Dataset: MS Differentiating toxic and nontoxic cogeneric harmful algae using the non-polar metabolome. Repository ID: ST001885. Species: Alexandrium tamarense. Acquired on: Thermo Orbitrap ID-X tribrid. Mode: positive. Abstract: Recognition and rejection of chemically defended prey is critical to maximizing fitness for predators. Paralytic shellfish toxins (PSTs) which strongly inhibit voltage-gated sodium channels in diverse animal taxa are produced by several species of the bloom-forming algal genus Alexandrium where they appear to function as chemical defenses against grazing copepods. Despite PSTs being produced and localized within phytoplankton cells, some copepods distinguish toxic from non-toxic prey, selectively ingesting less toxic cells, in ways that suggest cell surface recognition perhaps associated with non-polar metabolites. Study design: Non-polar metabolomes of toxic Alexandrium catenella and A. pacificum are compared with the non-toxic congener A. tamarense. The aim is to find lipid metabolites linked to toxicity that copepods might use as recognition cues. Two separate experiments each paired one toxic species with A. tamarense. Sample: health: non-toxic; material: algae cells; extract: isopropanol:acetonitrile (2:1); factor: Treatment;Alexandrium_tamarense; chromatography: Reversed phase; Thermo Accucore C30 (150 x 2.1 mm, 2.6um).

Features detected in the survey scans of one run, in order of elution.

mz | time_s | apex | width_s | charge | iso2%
822.467 | 134 | 7.3e5 | 3 | - | -
969.518 | 134 | 7.3e5 | 9 | 1 | -
660.462 | 134 | 6.5e5 | 4 | 1 | -
805.447 | 134 | 5.3e5 | 2 | - | -
531.387 | 134 | 5.2e5 | 4 | - | -
928.563 | 134 | 4.1e5 | 7 | 1 | -
632.431 | 134 | 3.6e5 | 3 | 1 | -
864.514 | 134 | 3.3e5 | 4 | 1 | -
344.316 | 134 | 3.1e5 | 3 | - | -
882.609 | 135 | 2.2e6 | 4 | 1 | -
821.445 | 135 | 1.1e6 | 4 | 1 | -
914.599 | 135 | 9.8e5 | 4 | 1 | -
736.500 | 135 | 6.6e5 | 3 | 1 | -
936.683 | 135 | 5.8e5 | 4 | 1 | -
694.489 | 135 | 4.8e5 | 3 | - | -
510.436 | 135 | 4.6e5 | 3 | - | -
597.394 | 135 | 4.5e5 | 6 | - | -
692.452 | 135 | 4.2e5 | 8 | 1 | -
736.479 | 135 | 3.9e5 | 4 | 1 | -
798.537 | 135 | 3.7e5 | 3 | 1 | -
607.183 | 135 | 3.6e5 | 3 | - | -
890.539 | 135 | 3.5e5 | 2 | - | -
912.568 | 135 | 3.5e5 | 6 | - | -
900.561 | 135 | 3.3e5 | 3 | - | -
680.473 | 135 | 3.0e6 | 3 | 1 | -
816.490 | 135 | 2.8e6 | 6 | 1 | 11
443.334 | 135 | 1.9e6 | 3 | 1 | -
803.434 | 135 | 1.6e6 | 3 | 1 | -
487.361 | 135 | 1.1e6 | 3 | 1 | -
882.573 | 135 | 8.7e5 | 3 | 1 | -
554.176 | 135 | 7.0e5 | 3 | 1 | 29
270.316 | 135 | 3.9e5 | 2 | - | -
847.487 | 135 | 3.7e5 | 4 | 1 | -
720.484 | 135 | 3.7e5 | 6 | 1 | -
713.480 | 135 | 3.4e5 | 3 | 2 | -
371.101 | 135 | 3.2e5 | 3 | - | -
802.547 | 136 | 1.2e6 | 3 | 1 | -
798.479 | 136 | 1.1e6 | 3 | 1 | -
892.657 | 136 | 9.8e5 | 3 | 1 | -
466.410 | 136 | 6.9e5 | 3 | 1 | -
